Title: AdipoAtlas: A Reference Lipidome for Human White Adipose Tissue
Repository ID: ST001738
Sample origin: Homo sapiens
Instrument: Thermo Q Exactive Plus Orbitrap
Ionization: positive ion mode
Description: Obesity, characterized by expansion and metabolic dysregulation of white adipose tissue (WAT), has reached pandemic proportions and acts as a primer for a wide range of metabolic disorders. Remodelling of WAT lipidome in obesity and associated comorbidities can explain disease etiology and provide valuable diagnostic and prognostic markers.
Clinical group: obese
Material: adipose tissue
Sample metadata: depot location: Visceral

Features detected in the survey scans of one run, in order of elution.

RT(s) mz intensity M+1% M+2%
509 159.970 1.2e6 - -
509 180.978 9.2e5 - -
509 494.324 3.8e6 27 -
509 606.871 1.2e6 - -
509 516.307 5.0e5 33 -
510 161.082 2.5e6 - -
510 165.077 2.2e6 - -
510 202.109 8.7e5 - -
510 179.093 2.1e6 - -
510 223.064 7.0e5 - -
510 214.084 5.3e5 - -
512 606.370 2.6e6 63 -
512 157.975 2.5e6 - -
512 151.098 2.2e6 - -
512 482.324 2.0e6 25 -
512 529.400 1.8e6 26 -
512 165.051 1.7e6 - -
512 518.323 1.7e6 27 -
512 584.357 1.5e6 62 -
512 166.086 1.5e6 - -
512 159.970 9.7e5 - -
512 199.999 9.7e5 - -
512 158.013 9.4e5 - -
512 211.013 8.1e5 - -
512 199.039 8.0e5 - -
512 521.344 7.3e5 - -
512 158.973 6.2e5 - -
512 222.005 5.9e5 - -
512 522.356 5.5e5 29 -
512 194.140 5.3e5 - -
512 628.383 5.3e5 68 -
512 222.055 5.2e5 - -
513 161.082 2.1e6 - -
513 156.077 6.1e5 - -
514 166.086 1.1e6 - -
515 165.077 2.1e6 - -
515 223.064 7.3e5 - -
516 496.340 2.7e6 26 -
516 165.051 1.8e6 15 15
516 211.013 8.1e5 - -
516 529.400 6.1e5 - -
516 222.005 6.0e5 - -
516 494.325 5.8e5 - -
516 520.340 5.3e5 - -
516 158.154 5.1e5 - -
517 157.975 2.7e6 - -
517 606.370 2.1e6 58 -
517 166.086 1.5e6 11 -
517 468.309 1.3e6 29 -
517 584.357 1.2e6 60 -
517 159.970 1.0e6 - -
517 199.999 9.4e5 - -
517 158.013 9.4e5 - -
517 180.979 8.3e5 - -
517 175.985 6.7e5 - -
517 562.344 5.9e5 57 -
517 158.973 5.7e5 - -
518 151.098 2.7e6 - -
518 152.082 1.4e6 - -
518 179.093 1.8e6 - -
518 175.098 1.3e6 - -
518 167.093 1.1e6 - -
518 202.109 8.8e5 - -
518 214.085 5.0e5 - -
519 152.082 1.1e6 - -
519 200.093 6.0e5 - -
520 151.098 2.6e6 - -
520 153.114 2.3e6 10 -
520 628.383 1.7e6 64 -
520 165.114 1.5e6 10 -
520 192.124 9.5e5 - -
520 167.129 8.3e5 - -
520 510.392 7.7e5 29 -
520 169.109 5.8e5 - -
520 155.129 4.9e5 - -
521 186.996 8.4e5 - -
522 268.999 6.6e5 - -
522 166.086 9.2e5 - -
522 154.059 5.4e5 - -
523 508.377 1.7e6 27 -
523 151.098 2.4e6 - -
523 222.005 5.8e5 - -
524 166.086 1.1e6 - -
525 173.082 5.1e5 - -
525 151.098 2.6e6 - -
525 153.114 2.4e6 - -
525 165.114 1.4e6 - -
525 175.098 1.3e6 - -
527 446.260 2.5e6 18 -
527 166.086 1.2e6 - -
527 451.215 9.0e5 - -
528 161.082 2.6e6 - -
528 165.077 2.5e6 - -
528 179.093 2.0e6 - -
528 175.098 1.3e6 - -
528 152.082 1.3e6 - -
528 606.872 1.2e6 43 -
528 176.093 8.5e5 - -
528 177.077 7.3e5 - -
528 188.093 6.7e5 - -
528 200.093 5.8e5 - -
528 189.114 5.5e5 12 -
529 200.093 5.3e5 - -
530 157.975 3.1e6 - -
530 482.361 2.6e6 26 -
530 159.970 1.1e6 - -
530 166.086 1.1e6 - -
530 158.013 1.0e6 - -
530 199.039 8.9e5 - -
530 211.013 8.6e5 - -
530 175.985 7.8e5 - -
530 180.978 7.7e5 - -
530 158.973 6.1e5 - -
530 200.005 5.2e5 - -
531 606.370 2.1e6 - -
532 173.082 4.9e5 - -
534 166.086 8.7e5 - -
534 173.082 5.3e5 - -
536 165.114 1.3e6 - -
536 718.549 7.3e5 44 -
536 166.086 7.0e5 - -
536 151.098 2.4e6 - -
536 152.082 1.4e6 - -
536 200.093 6.4e5 - -
537 161.082 2.7e6 - -
537 177.077 8.0e5 - -
537 200.093 6.7e5 - -
538 628.383 2.2e6 69 -
538 606.370 1.7e6 65 -
538 650.396 7.6e5 - -
538 222.005 4.9e5 - -
540 628.383 1.8e6 24 -
540 606.370 1.2e6 59 -
540 650.396 8.6e5 77 -
540 222.005 5.3e5 - -
540 584.357 4.9e5 72 -
540 165.077 3.1e6 - -
540 161.082 3.0e6 - -
540 179.093 2.6e6 - -
540 175.098 1.4e6 - -
540 167.093 1.3e6 - -
540 164.101 8.4e5 - -
540 166.098 6.7e5 - -
540 160.074 6.5e5 - -
540 170.027 5.0e5 - -
542 175.098 8.9e5 - -
543 165.077 2.8e6 - -
543 161.082 2.8e6 - -
543 223.064 1.0e6 - -
543 200.093 6.9e5 - -
544 175.098 1.3e6 - -
544 628.383 1.6e6 49 -
544 301.285 1.0e6 - -
544 606.370 7.0e5 63 -
544 584.357 6.7e5 - -
544 166.086 5.6e5 - -
544 179.129 5.5e5 - -
544 155.129 5.4e5 - -
544 291.236 5.4e5 - -
544 222.005 4.9e5 - -
545 151.098 2.8e6 - -
545 153.114 2.7e6 9 -
545 650.396 1.5e6 66 -
545 204.125 5.8e5 9 -
545 158.092 5.6e5 - -
545 194.140 5.4e5 13 -
546 175.985 7.6e5 - -
551 223.064 9.4e5 - -
551 173.082 6.1e5 - -
551 216.096 5.3e5 - -
551 170.027 4.9e5 - -
551 161.082 3.2e6 9 -
551 179.093 2.6e6 - -
551 202.109 1.2e6 - -
551 177.077 8.8e5 - -
551 200.093 6.5e5 - -
551 160.074 6.4e5 14 -
553 157.975 2.7e6 - -
553 628.383 2.2e6 65 -
553 159.970 1.1e6 - -
553 158.013 9.9e5 - -
553 199.999 9.3e5 - -
553 211.013 8.9e5 - -
553 175.985 7.8e5 - -
553 584.357 6.4e5 55 -
553 186.996 6.0e5 - -
553 495.242 5.8e5 23 -
553 222.005 5.0e5 - -
553 222.055 5.0e5 - -
554 165.077 3.2e6 - -
554 223.064 9.6e5 - -
554 152.082 1.7e6 - -
554 154.098 1.1e6 - -
555 151.098 3.3e6 - -
555 165.114 1.9e6 - -
555 167.093 1.4e6 - -
555 176.093 7.8e5 10 -
555 166.098 7.3e5 9 -
555 206.104 5.4e5 - -
555 191.093 5.2e5 - -
555 161.082 2.9e6 - -
555 175.098 1.6e6 - -
555 200.093 6.8e5 - -
555 188.093 6.7e5 10 -
555 173.082 5.3e5 - -
556 490.286 1.8e6 22 -
556 180.979 6.9e5 - -
557 175.098 1.5e6 - -
557 214.086 5.8e5 - -
557 214.084 5.7e5 - -
559 211.013 9.1e5 - -
560 650.396 1.8e6 65 -
560 165.114 1.7e6 - -
560 178.109 1.2e6 - -
560 176.093 8.1e5 - -
560 158.093 7.5e5 - -
561 200.093 6.1e5 - -
563 153.114 3.2e6 - -
563 151.098 3.0e6 - -
563 165.114 1.9e6 8 -
563 192.125 1.3e6 - -
563 167.129 1.1e6 10 -
563 190.109 1.1e6 - -
563 176.093 8.7e5 - -
563 169.109 7.7e5 - -
563 672.409 7.0e5 63 -
563 194.140 6.7e5 - -
563 155.129 6.3e5 - -
563 204.125 6.0e5 - -
563 606.370 5.5e5 59 -
563 179.129 5.5e5 - -
563 152.118 5.2e5 - -
563 180.125 5.2e5 - -
563 222.005 5.1e5 - -
564 165.077 3.3e6 - -
564 175.098 1.6e6 - -
564 223.064 6.7e5 - -
564 191.093 4.9e5 - -
564 164.101 9.6e5 - -
564 200.093 7.9e5 - -
564 160.074 7.2e5 - -
566 200.997 2.5e6 - -
566 165.051 2.0e6 - -
566 650.396 1.7e6 59 -
566 672.409 1.2e6 - -
566 199.999 9.6e5 - -
566 628.383 8.5e5 66 -
566 199.039 8.4e5 - -
566 606.370 7.8e5 62 -
566 222.005 5.3e5 - -
567 161.082 2.9e6 - -
567 165.077 2.8e6 - -
567 223.064 8.3e5 - -
567 200.093 6.2e5 - -
567 159.030 6.0e5 - -
569 151.098 3.1e6 - -
571 157.975 2.6e6 - -
571 650.396 1.7e6 69 -
571 672.409 1.5e6 70 -
571 158.013 1.0e6 - -
571 211.013 9.6e5 - -
571 159.970 9.4e5 - -
571 180.979 7.3e5 - -
571 158.973 6.6e5 - -
571 222.005 5.4e5 - -
571 606.872 4.9e5 - -
572 231.116 1.7e6 - -
572 175.985 6.8e5 - -
573 161.082 3.1e6 - -
573 175.098 1.7e6 10 4
573 152.082 1.5e6 - -
573 202.109 1.0e6 - -
573 177.077 9.3e5 - -
573 160.074 6.1e5 12 -
573 214.084 6.1e5 - -
573 189.114 5.7e5 - -
573 170.027 5.2e5 - -
574 167.093 1.2e6 - -
574 177.114 9.9e5 12 -
574 166.098 7.7e5 - -
574 151.098 2.9e6 - -
574 165.114 1.7e6 - -
574 650.396 1.4e6 65 -
574 672.409 1.1e6 58 -
574 169.108 7.0e5 9 -
574 606.370 6.4e5 - -
574 155.129 6.2e5 - -
574 194.140 5.9e5 11 -
576 200.997 2.3e6 - -
576 165.051 2.1e6 - -
576 211.013 9.4e5 - -
576 180.978 5.9e5 - -
577 151.098 1.4e6 - -
580 165.077 3.2e6 - -
580 161.082 3.0e6 9 -
580 175.098 1.7e6 11 -
580 152.082 1.5e6 - -
580 167.093 1.1e6 - -
580 202.109 1.0e6 - -
580 164.101 8.8e5 - -
580 177.077 8.5e5 - -
580 223.064 8.3e5 7 -
580 200.093 7.9e5 - -
580 160.074 5.3e5 - -
580 170.027 5.3e5 - -
581 151.098 2.5e6 - -
581 672.409 1.1e6 65 -
582 157.975 2.7e6 - -
582 650.396 1.1e6 68 -
582 534.312 9.2e5 25 -
582 199.039 8.2e5 - -
584 157.975 2.9e6 - -
584 151.098 1.9e6 - -
584 255.227 1.3e6 12 -
584 159.970 1.1e6 - -
584 158.013 1.1e6 - -
584 175.985 7.6e5 - -
584 158.973 6.5e5 - -
585 157.975 2.5e6 - -
585 156.079 6.2e5 - -
586 153.114 2.8e6 - -
586 151.098 2.7e6 - -
586 200.997 2.3e6 7 -
586 165.051 1.9e6 12 12
586 672.409 1.2e6 66 -
586 211.013 1.2e6 - -
586 167.129 9.4e5 - -
586 199.999 9.4e5 - -
586 650.396 8.1e5 - -
586 169.109 7.5e5 7 9
586 155.129 6.0e5 - -
586 194.140 5.9e5 - -
586 180.124 4.9e5 - -
587 161.082 3.1e6 - -
587 179.093 2.4e6 - -
587 223.064 8.8e5 5 -
587 200.093 7.1e5 - -
588 175.098 1.4e6 - -
588 167.093 1.3e6 - -
588 177.114 1.0e6 - -
588 154.098 9.8e5 - -
588 177.077 8.2e5 - -
588 188.093 7.8e5 11 -
588 204.125 6.0e5 - -
588 193.109 5.1e5 13 -
591 165.114 1.6e6 - -
591 672.409 9.2e5 - -
591 694.422 7.2e5 70 -
591 628.383 5.7e5 - -
592 157.975 2.6e6 - -
592 158.013 1.0e6 - -
592 159.970 9.8e5 - -
592 211.013 9.5e5 - -
592 199.999 9.4e5 - -
592 199.039 7.2e5 - -
592 175.985 6.9e5 - -
592 180.978 5.9e5 - -
592 158.973 5.5e5 - -
593 158.154 4.9e5 - -
594 223.064 1.1e6 5 -
594 165.077 3.5e6 - -
594 161.082 3.4e6 - -
594 179.093 2.7e6 10 -
594 152.082 1.7e6 8 -
594 175.098 1.7e6 - -
594 167.093 1.4e6 - -
594 202.109 1.2e6 12 -
594 164.101 9.9e5 5 -
594 177.077 9.6e5 9 -
594 200.093 8.7e5 13 -
594 188.093 8.6e5 - -
594 156.077 7.3e5 - -
594 150.103 5.2e5 - -
596 165.114 1.3e6 - -
597 151.098 2.3e6 - -
597 157.975 2.6e6 4 37
597 165.051 2.0e6 13 -
597 672.409 1.3e6 72 -
597 211.013 1.1e6 - -
597 158.013 9.9e5 - -
597 199.999 9.7e5 - -
597 694.422 8.8e5 62 -
597 175.985 7.4e5 - -
597 628.383 6.8e5 67 -
597 158.973 5.9e5 - -
597 194.140 5.7e5 - -
598 216.086 3.1e6 - -
598 231.116 2.2e6 - -
602 211.013 1.2e6 4 -
602 672.409 1.1e6 78 -
602 199.039 7.6e5 - -
602 694.924 4.9e5 - -
604 165.077 3.0e6 - -
604 161.082 2.8e6 - -
604 175.098 1.4e6 10 -
604 223.064 9.8e5 - -
604 177.077 8.0e5 - -
604 200.093 6.4e5 - -
604 159.030 6.2e5 - -
604 160.074 6.1e5 - -
